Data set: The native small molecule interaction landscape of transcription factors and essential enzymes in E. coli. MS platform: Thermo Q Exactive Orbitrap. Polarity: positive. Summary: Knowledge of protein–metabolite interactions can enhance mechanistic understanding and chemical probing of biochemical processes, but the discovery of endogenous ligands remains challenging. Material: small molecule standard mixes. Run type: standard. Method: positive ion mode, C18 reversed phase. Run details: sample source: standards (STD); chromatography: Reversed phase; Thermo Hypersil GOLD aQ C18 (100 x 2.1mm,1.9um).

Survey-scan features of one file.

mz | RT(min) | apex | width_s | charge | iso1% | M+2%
417.257 | 4.58 | 1.1e5 | 4 | - | - | -
201.164 | 4.58 | 9.8e4 | 5 | - | - | -
291.232 | 4.58 | 9.3e4 | 14 | - | - | -
445.254 | 4.58 | 9.2e4 | 5 | - | - | -
159.117 | 4.58 | 8.8e4 | 6 | - | - | -
593.149 | 4.58 | 8.8e4 | 4 | - | - | -
233.154 | 4.58 | 8.7e4 | 7 | - | - | -
298.274 | 4.58 | 8.5e4 | 4 | - | - | -
565.155 | 4.58 | 8.3e4 | 4 | - | - | -
278.248 | 4.58 | 7.6e4 | 14 | - | - | -
309.242 | 4.58 | 7.5e4 | 94 | - | - | -
443.226 | 4.58 | 7.5e4 | 5 | - | - | -
353.105 | 4.58 | 7.2e4 | 6 | - | - | -
428.201 | 4.58 | 7.1e4 | 4 | - | - | -
577.177 | 4.58 | 7.0e4 | 4 | - | - | -
449.286 | 4.58 | 6.9e4 | 6 | - | - | -
217.195 | 4.58 | 5.7e4 | 4 | - | - | -
399.183 | 4.58 | 5.7e4 | 20 | - | - | -
187.148 | 4.58 | 5.6e4 | 7 | - | - | -
287.200 | 4.58 | 5.5e4 | 4 | - | - | -
169.122 | 4.58 | 5.3e4 | 20 | - | - | -
395.279 | 4.58 | 5.1e4 | 70 | - | - | -
173.132 | 4.58 | 5.1e4 | 11 | - | - | -
189.128 | 4.58 | 4.5e4 | 20 | - | - | -
323.130 | 4.58 | 4.3e4 | 5 | - | - | -
435.273 | 4.58 | 4.2e4 | 36 | - | - | -
294.243 | 4.58 | 3.9e4 | 5 | - | - | -
329.177 | 4.58 | 3.7e4 | 24 | - | - | -
269.194 | 4.58 | 3.4e4 | 16 | - | - | -
371.228 | 4.58 | 3.4e4 | 20 | - | - | -
413.290 | 4.58 | 3.1e4 | 20 | - | - | -
319.079 | 4.60 | 2.2e5 | 6 | - | - | -
311.222 | 4.60 | 1.5e5 | 39 | - | - | -
335.221 | 4.60 | 1.2e5 | 34 | - | - | -
291.159 | 4.60 | 7.7e4 | 11 | - | - | -
211.169 | 4.60 | 7.1e4 | 42 | - | - | -
316.285 | 4.60 | 6.7e4 | 12 | - | - | -
333.204 | 4.60 | 6.3e4 | 12 | - | - | -
621.368 | 4.60 | 5.8e4 | 13 | - | - | -
316.239 | 4.60 | 5.5e4 | 6 | - | - | -
333.242 | 4.60 | 3.7e4 | 74 | - | - | -
367.120 | 4.60 | 3.7e4 | 5 | - | - | -
225.112 | 4.60 | 3.2e4 | 31 | - | - | -
199.217 | 4.61 | 3.0e5 | 6 | - | - | -
421.258 | 4.61 | 5.1e4 | 30 | - | - | -
417.140 | 4.61 | 4.3e4 | 6 | - | - | -
309.908 | 4.61 | 4.0e4 | 49 | - | - | -
313.070 | 4.63 | 1.4e5 | 5 | - | - | -
327.253 | 4.63 | 1.2e5 | 17 | - | - | -
431.156 | 4.63 | 5.8e4 | 11 | - | - | -
236.977 | 4.63 | 3.6e4 | 33 | - | - | -
180.984 | 4.63 | 3.5e4 | 9 | - | - | -
335.117 | 4.65 | 2.3e5 | 4 | - | - | -
479.009 | 4.65 | 1.6e5 | 4 | - | - | -
219.138 | 4.65 | 1.2e5 | 7 | - | - | -
493.281 | 4.65 | 1.2e5 | 4 | - | - | -
248.948 | 4.65 | 9.8e4 | 4 | - | - | -
349.133 | 4.65 | 9.5e4 | 4 | - | - | -
339.254 | 4.65 | 8.4e4 | 48 | - | - | -
316.192 | 4.65 | 7.9e4 | 6 | - | - | -
369.055 | 4.65 | 7.4e4 | 4 | - | - | -
280.974 | 4.65 | 7.1e4 | 4 | - | - | -
367.247 | 4.65 | 7.0e4 | 40 | - | - | -
252.979 | 4.65 | 4.4e4 | 8 | - | - | -
296.193 | 4.65 | 3.7e4 | 9 | - | - | -
343.248 | 4.65 | 3.1e4 | 11 | - | - | -
247.026 | 4.65 | 2.6e4 | 12 | - | - | -
181.050 | 4.67 | 2.7e5 | 5 | - | - | -
321.115 | 4.67 | 2.5e5 | 5 | - | - | -
365.105 | 4.67 | 2.1e5 | 5 | - | - | -
351.089 | 4.67 | 1.9e5 | 5 | - | - | -
150.027 | 4.67 | 1.7e5 | 5 | - | - | -
345.136 | 4.67 | 1.7e5 | 6 | - | - | -
377.089 | 4.67 | 9.8e4 | 4 | - | - | -
287.073 | 4.67 | 6.3e4 | 4 | - | - | -
256.930 | 4.67 | 5.7e4 | 5 | - | - | -
288.225 | 4.67 | 5.5e4 | 4 | - | - | -
411.183 | 4.67 | 4.8e4 | 23 | - | - | -
343.304 | 4.67 | 3.5e4 | 19 | - | - | -
397.131 | 4.67 | 3.3e4 | 4 | - | - | -
233.011 | 4.67 | 2.9e4 | 7 | - | - | -
283.209 | 4.68 | 3.9e4 | 20 | - | - | -
339.199 | 4.68 | 3.5e4 | 50 | - | - | -
330.254 | 4.70 | 4.1e4 | 4 | - | - | -
341.232 | 4.72 | 9.0e4 | 23 | - | - | -
381.225 | 4.72 | 8.6e4 | 22 | - | - | -
254.248 | 4.72 | 8.1e4 | 8 | - | - | -
308.936 | 4.72 | 7.6e4 | 160 | - | - | -
413.162 | 4.72 | 7.3e4 | 14 | - | - | -
163.075 | 4.72 | 6.2e4 | 21 | - | - | -
534.364 | 4.72 | 5.1e4 | 5 | - | - | -
503.149 | 4.72 | 4.5e4 | 6 | - | - | -
178.123 | 4.72 | 3.0e4 | 42 | - | - | -
318.281 | 4.74 | 3.3e5 | 8 | 1 | 19 | -
323.220 | 4.74 | 2.0e5 | 7 | - | - | -
634.380 | 4.74 | 1.9e5 | 5 | 1 | 37 | -
288.253 | 4.74 | 1.3e5 | 7 | - | - | -
272.259 | 4.74 | 1.3e5 | 8 | - | - | -
362.326 | 4.74 | 1.3e5 | 8 | - | - | -
329.268 | 4.74 | 9.8e4 | 9 | - | - | -
